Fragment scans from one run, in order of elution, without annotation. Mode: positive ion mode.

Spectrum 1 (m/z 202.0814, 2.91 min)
ProductMz	Intensity
117.0565	999
118.0640	748
156.0804	692
129.0690	646
130.0650	425
128.0612	416
143.0723	359
146.0595	245
115.0535	177
157.0869	155
132.0802	143
142.0647	135
158.0961	131
154.0648	118
155.0614	91
184.0757	88
132.0437	63
119.0674	55
127.0532	46
131.0696	41

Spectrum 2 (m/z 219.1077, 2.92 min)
ProductMz	Intensity
156.0803	999
117.0565	836
118.0640	676
129.0692	572
130.0648	500
146.0595	476
143.0724	340
144.0798	314
158.0962	272
128.0613	249
132.0800	231
202.0862	207
184.0756	193
146.0960	190
157.0863	170
131.0713	132
115.0533	107
142.0644	86
119.0674	62
174.0918	56
154.0644	53
173.1071	51

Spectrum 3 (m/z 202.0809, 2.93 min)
ProductMz	Intensity
117.0565	999
156.0802	701
118.0639	700
129.0690	649
130.0648	422
128.0612	419
143.0724	340
146.0598	211
115.0534	175
157.0865	150
158.0959	129
142.0642	129
132.0802	115
154.0645	109
184.0760	88
119.0671	60
132.0436	55
127.0539	45
131.0689	44

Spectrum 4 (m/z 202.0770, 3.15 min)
ProductMz	Intensity
117.0563	999
156.0801	787
118.0637	695
129.0690	612
128.0613	482
130.0652	380
143.0722	302
146.0587	249
157.0855	178
115.0532	168
142.0639	147
158.0963	133
132.0795	124
154.0646	113
184.0748	88
155.0616	76
119.0672	63
132.0433	57
116.0573	55
131.0678	49

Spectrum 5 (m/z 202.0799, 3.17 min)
ProductMz	Intensity
117.0565	999
118.0641	742
156.0803	741
129.0690	691
128.0614	465
130.0651	393
143.0724	315
146.0592	241
115.0540	205
158.0964	186
132.0799	133
157.0865	130
142.0647	126
154.0652	113
155.0625	101
155.0702	90
127.0540	89
184.0760	88
119.0676	64
132.0441	50
116.0575	43

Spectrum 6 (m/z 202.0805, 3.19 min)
ProductMz	Intensity
117.0563	999
156.0804	686
129.0692	590
118.0636	589
128.0614	366
130.0651	340
143.0720	229
115.0534	181
146.0588	178
157.0868	127
142.0648	127
154.0647	115
132.0800	111
158.0947	85
155.0628	81
119.0674	55
127.0538	49
184.0739	40

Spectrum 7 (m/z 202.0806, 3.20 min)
ProductMz	Intensity
117.0566	999
156.0806	729
129.0689	656
118.0634	536
128.0612	428
130.0650	319
143.0721	269
146.0595	215
115.0534	184
157.0860	133
154.0647	133
142.0646	128
158.0959	117
184.0763	84
132.0808	83
155.0711	74
131.0680	67
119.0681	64
127.0533	63
132.0441	51
103.0538	48
144.0752	44

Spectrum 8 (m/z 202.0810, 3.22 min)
ProductMz	Intensity
117.0564	999
129.0688	632
156.0802	590
118.0638	541
130.0649	382
128.0611	355
143.0724	341
146.0592	198
115.0532	174
142.0644	128
158.0966	114
155.0609	111
157.0865	109
154.0649	101
184.0755	73
132.0444	71
119.0672	65
132.0799	63
103.0532	55
127.0531	55
131.0686	49
144.0764	43

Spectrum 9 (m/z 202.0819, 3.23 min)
ProductMz	Intensity
117.0564	999
156.0802	757
129.0689	624
118.0639	574
128.0610	434
130.0649	396
143.0721	301
146.0597	200
115.0531	171
157.0856	166
132.0796	134
154.0645	131
155.0612	123
142.0644	118
158.0964	107
184.0760	79
127.0532	63
119.0678	60
132.0431	50

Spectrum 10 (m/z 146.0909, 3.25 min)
ProductMz	Intensity
130.0642	999
131.0712	690
106.0640	478
118.0636	381
117.0578	298
103.0533	285
115.0538	253
143.0719	210
144.0789	154
132.0753	123
127.0562	97
105.0432	89
129.0689	72
128.0535	71
105.0680	59

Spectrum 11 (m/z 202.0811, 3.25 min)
ProductMz	Intensity
117.0564	999
118.0638	685
156.0801	682
129.0691	601
128.0609	405
130.0649	386
143.0725	330
146.0599	226
115.0535	159
157.0869	142
154.0647	129
158.0964	111
142.0646	105
132.0799	104
184.0757	75
132.0440	70
119.0675	60
155.0665	52
127.0536	50
103.0528	41

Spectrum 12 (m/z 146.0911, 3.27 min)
ProductMz	Intensity
130.0643	999
131.0717	646
117.0566	548
106.0642	370
103.0527	236
143.0721	197
144.0802	187
118.0638	184
115.0549	177
128.0624	140
132.0738	104
128.0500	69
105.0432	65
129.0645	63
140.0473	49
107.0648	45
133.0784	45
131.0922	43
116.0602	42
104.0506	41

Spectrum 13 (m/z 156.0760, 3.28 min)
ProductMz	Intensity
128.0610	999
143.0726	669
117.0566	563
129.0682	526
130.0636	478
154.0639	450
127.0546	287
156.0784	204
142.0644	200
141.0560	171
126.0446	150
115.0538	146
116.9754	140
118.0605	135
103.0536	114
116.0527	90
140.0489	73
114.0476	72
102.0445	62
112.0743	58
95.0498	56
145.0620	55

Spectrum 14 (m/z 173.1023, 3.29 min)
ProductMz	Intensity
132.0802	999
117.0562	923
130.0652	839
128.0609	808
129.0694	630
158.0850	456
118.0626	416
144.0805	309
115.0536	274
154.0639	211
132.0452	182
145.0765	176
146.0933	174
157.0762	154
156.0827	151
155.0628	140
105.0685	122
131.0717	118
133.0816	118
106.0634	107
112.1143	102
116.0037	100

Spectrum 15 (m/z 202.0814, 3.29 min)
ProductMz	Intensity
117.0565	999
118.0641	659
156.0805	644
129.0690	630
128.0613	478
130.0649	390
143.0723	317
146.0594	186
115.0535	170
142.0641	140
157.0864	130
154.0646	109
132.0800	105
158.0958	95
184.0755	76
127.0534	57
119.0678	52
132.0437	52
155.0639	49

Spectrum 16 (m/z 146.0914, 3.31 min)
ProductMz	Intensity
130.0648	999
131.0716	539
117.0565	452
106.0642	343
118.0640	292
103.0531	170
144.0817	168
146.0954	166
143.0725	163
132.0749	107
129.0686	90
104.0500	89
115.0551	89
128.0614	89
119.0682	74
127.0534	52
102.0447	44
129.0428	41

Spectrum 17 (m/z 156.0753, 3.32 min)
ProductMz	Intensity
128.0608	999
129.0683	689
117.0563	524
143.0720	452
130.0654	356
154.0648	350
115.0539	175
127.0521	172
103.0546	134
141.0573	105
142.0651	94
100.1101	78
129.0462	73
145.0648	69
116.0592	65
118.0627	65
126.0459	64
135.0888	56
113.0592	55
144.0770	49
104.0452	42
113.9635	40

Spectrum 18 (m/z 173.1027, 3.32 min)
ProductMz	Intensity
117.0566	999
130.0643	668
128.0612	604
132.0800	595
129.0695	409
156.0802	302
155.0611	215
118.0647	208
103.0525	191
158.0837	164
115.0537	150
116.0474	143
157.0744	122
106.0643	113
161.1066	94
127.0551	87
116.9835	86
102.0442	83
146.0978	81
140.0510	75
139.1216	73
131.0713	65

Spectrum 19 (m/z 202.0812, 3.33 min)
ProductMz	Intensity
117.0565	999
156.0803	847
118.0641	744
129.0688	691
128.0611	413
143.0722	407
130.0651	402
146.0593	234
115.0534	150
157.0872	146
142.0643	144
132.0800	126
158.0960	109
155.0615	103
154.0650	93
184.0762	69
119.0685	61
127.0538	55
132.0439	43
144.0756	42
131.0685	42

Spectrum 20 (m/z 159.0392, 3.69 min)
ProductMz	Intensity
103.0528	999
131.0495	279
105.0436	164
95.0484	125
107.0483	88
106.9899	77
104.0564	71
117.0574	59
116.9756	58
106.0473	57
132.0511	55
128.0605	48
157.0838	43
143.0745	42

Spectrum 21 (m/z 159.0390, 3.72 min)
ProductMz	Intensity
103.0531	999
105.0439	233
128.0615	119
104.0566	112
131.0493	90
102.0446	68
129.0458	64
95.0447	52
115.0541	46
127.0570	44
159.0429	43

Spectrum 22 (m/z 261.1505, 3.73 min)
ProductMz	Intensity
130.0857	999
246.1167	577
128.1063	360
200.1105	336
112.0749	311
204.1039	305
115.0203	286
192.0945	285
132.1022	256
120.0787	198
191.0859	178
132.0480	177
158.1001	167
135.0914	140
144.0465	133
195.0224	125
109.1267	107
130.0652	107
103.0542	104
117.0361	103
151.0330	94
203.0856	90

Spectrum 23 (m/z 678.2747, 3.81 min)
ProductMz	Intensity
678.2802	999
187.1078	517
585.2300	144
564.2262	108
302.1339	92
585.7319	85
586.2363	56
188.1101	52
564.7252	52
201.1238	44
669.7696	39
229.1181	34
586.7281	33
527.7228	32
471.6800	29
565.2225	28
576.7236	28
669.2809	27
621.7422	25
622.2398	24
670.2760	24
185.0925	23

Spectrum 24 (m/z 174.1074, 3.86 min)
ProductMz	Intensity
128.1066	999
132.1014	929
130.0639	152
103.0527	116
128.0605	116
129.1096	89
115.0553	69
133.1043	67
117.0570	59
106.0661	58
132.0416	58
158.0938	53
101.0027	50
167.0605	48
128.1267	47
105.0692	46
156.0808	45
147.0550	43
115.0763	42
118.0593	41
131.0473	40
132.0777	40

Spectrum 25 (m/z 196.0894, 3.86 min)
ProductMz	Intensity
98.0594	999
106.0630	895
107.0474	826
105.0687	780
151.0845	762
154.0723	694
169.1351	615
156.0993	586
138.0901	579
103.0522	485
151.1220	460
135.0438	413
124.1099	402
130.0642	374
121.0748	356
153.0645	341
100.0744	305
136.0982	305
150.9997	288
122.0577	266
95.0228	262
115.0531	262

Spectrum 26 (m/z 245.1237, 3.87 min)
ProductMz	Intensity
185.1074	999
227.1179	159
186.1105	130
138.0905	108
180.1018	59
134.0959	56

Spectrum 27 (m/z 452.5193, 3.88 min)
ProductMz	Intensity
174.1128	999
128.1062	650
156.1017	324
452.5242	315
371.1767	202
187.1073	146
132.1015	126
231.1128	119
309.1438	76
372.1830	61
175.1156	61
205.1005	60
263.1061	57
282.0748	47
157.1047	44

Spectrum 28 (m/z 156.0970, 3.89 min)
ProductMz	Intensity
103.0532	999
105.0437	318
143.0721	263
131.0492	254
130.0642	225
95.0478	137
102.0453	125
104.0557	115
107.0481	105
117.0559	100
115.0527	50
144.0795	49

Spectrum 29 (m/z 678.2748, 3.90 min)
ProductMz	Intensity
678.2823	999
187.1078	739
566.5872	428
347.1324	358
174.1103	349
510.1321	330
504.1154	311
566.9261	288
355.1425	256
400.1272	251
286.0236	218
129.1011	214
401.1344	214
505.1097	214
288.1541	209
552.7014	205
497.1950	200
456.1808	195
502.1346	195
507.2388	195
611.9161	190
676.2856	186

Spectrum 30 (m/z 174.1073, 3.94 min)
ProductMz	Intensity
132.1015	999
128.1061	924
143.0713	136
117.0566	106
133.1036	93
158.0962	66
115.0543	62
130.0641	60
106.0651	42

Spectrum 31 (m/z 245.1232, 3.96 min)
ProductMz	Intensity
185.1073	999
227.1178	157
186.1107	130
138.0904	79
180.1019	41

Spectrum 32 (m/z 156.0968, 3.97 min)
ProductMz	Intensity
143.0724	999
130.0646	507
103.0526	284
144.0808	284
142.0648	267
117.0573	245
115.0526	216
128.0599	166
116.0585	151
131.0821	129
118.0680	105
111.9824	88
102.0446	87
129.0408	83
141.0690	79
146.0846	77
104.0573	76
116.9769	74
134.0597	68
97.0643	66
107.0488	66
130.0887	65

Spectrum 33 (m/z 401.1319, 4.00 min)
ProductMz	Intensity
307.1147	999
157.0442	467
128.1060	421
156.1014	417
140.1060	267
184.0417	256
145.0430	207
178.0356	194
311.1412	191
142.0861	190
158.0936	172
113.0706	159
106.9970	145
184.0982	135
308.1171	125
129.1025	120
241.0635	116
227.1368	108
141.9687	107
310.1350	106
157.1099	103
182.0264	103

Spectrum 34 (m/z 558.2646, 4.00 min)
ProductMz	Intensity
385.1645	999
212.0592	625
403.1750	482
230.0696	353
386.1663	191
248.0804	140
168.0698	84
404.1802	80
213.0615	76
297.1484	74
315.1586	62
166.0533	58
231.0736	55

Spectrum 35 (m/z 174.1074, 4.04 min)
ProductMz	Intensity
132.1012	999
128.1066	869
115.0542	118
143.0733	110
117.0567	88
130.0661	86
128.0601	75
117.0691	73
133.1044	63
95.0611	50
129.1099	50
124.0741	45
125.0793	44
133.0515	43
155.0613	43
158.0963	43

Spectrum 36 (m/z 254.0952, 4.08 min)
ProductMz	Intensity
128.1062	999
132.1010	579
189.1385	383
235.1443	223
151.1211	122
174.1120	99
129.1098	83
190.1407	79
156.1027	79
133.1031	76
104.0514	66
118.0645	63
251.1757	61
135.0920	53
212.0911	53
119.0611	43
97.9907	41
144.0808	41

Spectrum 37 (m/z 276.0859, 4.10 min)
ProductMz	Intensity
192.0934	999
170.0632	932
220.0885	856
212.0736	755
164.0706	679
191.0856	631
184.0765	533
122.0595	493
209.1070	426
156.0805	355
203.0858	321
136.0754	320
182.0817	275
210.0766	271
202.0806	246
129.0691	232
110.0585	222
103.0535	221
118.0524	185
255.1130	185
138.0906	177
204.0946	176

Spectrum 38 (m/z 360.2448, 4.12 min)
ProductMz	Intensity
186.1488	999
147.1125	697
130.0855	569
129.1018	258
360.2493	203
214.1440	117
168.1383	110
187.1518	79
97.0639	62
220.0884	62
246.1803	51
148.1151	45

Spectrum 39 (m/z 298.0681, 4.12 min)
ProductMz	Intensity
295.1662	999
120.0803	570
249.1599	488
220.0862	461
192.0943	420
150.1130	413
104.0526	411
206.0783	388
164.0700	372
202.0785	327
144.0805	318
107.0476	307
135.0916	297
183.0928	288
121.0764	275
253.1404	275
180.0841	266
118.0647	261
123.0779	241
170.0969	238
163.0864	232
115.0528	223

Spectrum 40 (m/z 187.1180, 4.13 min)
ProductMz	Intensity
109.0751	999
115.0537	193
110.0780	112
128.9358	95
103.0529	93
163.0871	90
95.0590	80
100.9320	61
110.0601	60
143.0708	59
154.0645	57
123.0905	53
128.0611	52
130.0612	52
142.0629	46
98.9533	43
144.0776	43

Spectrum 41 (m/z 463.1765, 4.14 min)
ProductMz	Intensity
423.1557	999
187.1088	774
395.6668	633
446.1946	628
336.1574	605
365.1202	549
303.1349	460
428.1824	422
447.1954	398
423.6623	394
128.0696	356
132.0660	356
459.2254	347
285.1214	328
461.2383	314
401.1521	309
396.1742	305
315.1576	295
444.1706	291
459.1829	291
219.0748	277
382.1778	277

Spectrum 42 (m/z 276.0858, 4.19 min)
ProductMz	Intensity
170.0635	999
220.0886	810
192.0937	773
164.0702	664
212.0738	637
184.0765	572
122.0595	556
156.0804	491
191.0856	436
202.0825	267
136.0752	266
210.0765	253
104.0517	225
182.0815	218
110.0594	207
203.0856	200
129.0694	167
100.0385	163
111.0441	157
138.0905	153
230.0843	148
103.0530	139

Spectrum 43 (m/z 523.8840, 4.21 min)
ProductMz	Intensity
523.8893	999
329.0958	948
301.1013	474
375.1024	405
187.1091	344
298.0738	333
521.2723	274
283.0313	259
357.0923	251
215.1029	198
522.2604	168
276.0881	166
330.0990	159
520.7731	157
355.1000	154
521.2221	149
246.1331	137
309.0993	136
347.1095	127
302.1057	113
361.0470	110
391.1139	110

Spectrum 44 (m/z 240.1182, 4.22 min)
ProductMz	Intensity
148.1113	999
194.1173	964
120.0433	928
120.0799	801
105.0689	580
152.0697	564
138.0543	527
106.0645	505
166.0872	355
110.0594	350
107.0842	330
132.0806	315
95.0838	286
131.0859	277
151.0738	258
176.1054	250
134.0958	244
123.0804	241
133.0872	201
184.0598	194
108.0431	191
122.0936	184

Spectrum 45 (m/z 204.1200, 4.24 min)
ProductMz	Intensity
132.0426	999
103.0535	798
139.0867	792
156.0814	628
129.0683	586
127.0536	416
115.0543	374
98.0190	354
130.0647	334
117.0571	309
155.0600	309
132.0789	286
136.0595	258
142.0650	235
128.0602	232
116.0519	229
104.0495	226
110.0581	224
159.0136	209
160.0741	209
96.0426	204
202.0846	201

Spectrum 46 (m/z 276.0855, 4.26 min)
ProductMz	Intensity
220.0883	999
192.0935	732
170.0635	681
212.0737	619
164.0701	600
191.0854	580
122.0594	425
182.0813	299
184.0770	294
203.0849	287
103.0532	280
210.0763	279
230.0856	250
136.0751	226
202.0786	215
192.9953	211
111.0434	209
121.0640	203
205.1011	160
100.0389	159
191.0277	158
110.0595	155

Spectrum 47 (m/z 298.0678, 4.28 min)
ProductMz	Intensity
295.1653	999
220.0877	850
249.1599	594
192.0926	339
172.0770	327
296.1663	327
162.0911	268
207.1500	258
120.0790	246
205.1007	205
135.0913	196
191.0840	190
203.0858	181
109.0739	172
132.0809	168
115.0534	158
221.0899	158
193.0980	155
103.0533	148
150.9504	145
133.0748	136
105.0316	132

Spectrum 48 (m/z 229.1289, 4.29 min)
ProductMz	Intensity
214.1107	999
135.0909	956
109.0750	549
183.0938	451
172.0998	414
185.0712	396
144.0788	320
122.0824	261
200.1063	254
143.0719	227
117.0676	209
215.1144	190
158.0965	185
103.0538	176
156.0808	170
117.0585	158
201.1388	152
136.0988	151
211.1217	146
130.0656	136
145.0792	130
186.0897	130

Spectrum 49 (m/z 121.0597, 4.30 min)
ProductMz	Intensity
103.0523	999
104.0531	439
105.0436	283
104.5742	60

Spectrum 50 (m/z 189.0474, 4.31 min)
ProductMz	Intensity
171.0915	999
118.0642	767
103.0527	619
187.1244	502
145.0753	455
120.0793	439
172.0971	308
104.0601	217
117.0566	160
98.0194	156
130.0627	152
115.0536	134
164.1080	134
144.0807	130
146.0771	113
105.0678	111
121.0216	111
119.0671	109
113.0284	104
100.0170	100
131.0642	96
122.0607	92

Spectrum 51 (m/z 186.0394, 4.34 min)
ProductMz	Intensity
183.0921	999
103.0536	919
115.0530	898
118.0637	737
171.0909	514
98.0193	498
107.0234	413
144.0795	366
145.0771	332
113.0275	275
142.0655	254
144.0481	239
103.0104	234
172.1003	234
97.9673	231
111.9841	221
159.0120	205
156.0798	189
184.0964	171
117.0544	169
130.0697	158
119.0592	156

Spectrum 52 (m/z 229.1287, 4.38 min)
ProductMz	Intensity
109.0751	999
183.0919	390
144.0789	360
214.1094	317
181.0964	243
130.0636	237
185.0710	207
103.0520	189
157.0755	185
129.0689	171
215.1127	169
137.1055	149
125.0700	141
135.0914	139
97.0736	137
117.0687	137
199.0854	123
202.0757	119
121.0373	117
131.0697	117
142.9938	117
172.1013	115

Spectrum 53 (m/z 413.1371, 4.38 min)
ProductMz	Intensity
147.0581	999
283.0782	993
118.0315	457
195.0145	352
395.1303	323
166.9834	307
102.9661	248
148.9718	194
212.0410	170
284.0824	120
285.0744	91
142.0856	82
133.0855	78
148.0613	68
157.0427	63
396.1341	62
184.0964	59
266.0522	51
149.0537	51
130.0315	46
397.1286	44
173.0370	43

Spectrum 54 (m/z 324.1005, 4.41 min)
ProductMz	Intensity
129.1018	999
226.1557	488
169.1340	285
116.0691	209
132.0790	198
134.0258	182
147.0576	154
269.1730	141
120.0794	121
221.1290	121
227.1590	118
244.1168	118
188.0720	111
115.0376	96
244.1654	87
118.0317	86
152.9464	84
134.9792	80
197.1299	79
114.0526	78
130.1042	78
144.0805	78

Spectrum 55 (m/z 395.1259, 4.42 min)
ProductMz	Intensity
149.0228	999
116.0704	933
128.0683	795
144.0814	736
102.0546	644
120.0795	631
130.0498	592
112.0741	565
198.1132	565
184.0422	552
102.0358	539
133.0308	532
129.1012	519
126.0898	500
183.1169	500
189.1034	486
211.1441	467
132.0119	460
104.0503	453
136.0641	453
150.9499	447
151.0683	447

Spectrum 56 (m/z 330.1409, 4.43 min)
ProductMz	Intensity
195.0767	999
177.0660	127
196.0789	124
136.0384	48
167.0820	46

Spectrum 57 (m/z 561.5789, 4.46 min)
ProductMz	Intensity
561.5844	999
185.1653	370
213.1589	285
321.1434	229
187.1085	152
352.1821	98
547.1392	92
281.1181	91
186.1679	88
326.2444	84
355.1306	81
208.0980	73
214.1611	68
314.1145	54
229.1179	54
188.1105	50
353.1768	48
302.1405	47
357.1504	46
559.3197	45
445.1566	44
537.2134	43

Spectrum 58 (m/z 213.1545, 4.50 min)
ProductMz	Intensity
121.0832	999
120.0800	672
104.0564	338
103.0529	251
122.0867	178
128.0485	61
105.0603	44
165.1390	41

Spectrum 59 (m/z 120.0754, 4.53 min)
ProductMz	Intensity
103.0531	999
104.0566	114
105.0434	105
95.0477	84
102.0448	61
117.0571	42

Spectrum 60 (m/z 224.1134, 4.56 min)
ProductMz	Intensity
169.0762	999
196.0872	748
142.0643	298
155.0603	186
168.0681	178
115.0537	163
170.0796	148
182.0837	125
134.0265	110
181.0748	108
97.9898	101
197.0918	97
154.0642	88
117.0562	85
156.0675	82
120.0810	78
167.0596	67
179.0609	67
195.0901	59
140.0485	51
143.0702	50
128.0490	49

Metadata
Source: Photorhabdus or Xenorhabdus
Instrument: impact
Preparation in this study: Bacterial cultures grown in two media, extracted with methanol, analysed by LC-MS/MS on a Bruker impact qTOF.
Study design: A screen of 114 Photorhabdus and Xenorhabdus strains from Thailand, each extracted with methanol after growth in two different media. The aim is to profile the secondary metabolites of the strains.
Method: Bruker impact qTOF LC-MS/MS
Material: bacterial culture extract
Extract: methanol
Data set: PhotoXeno Thai screen
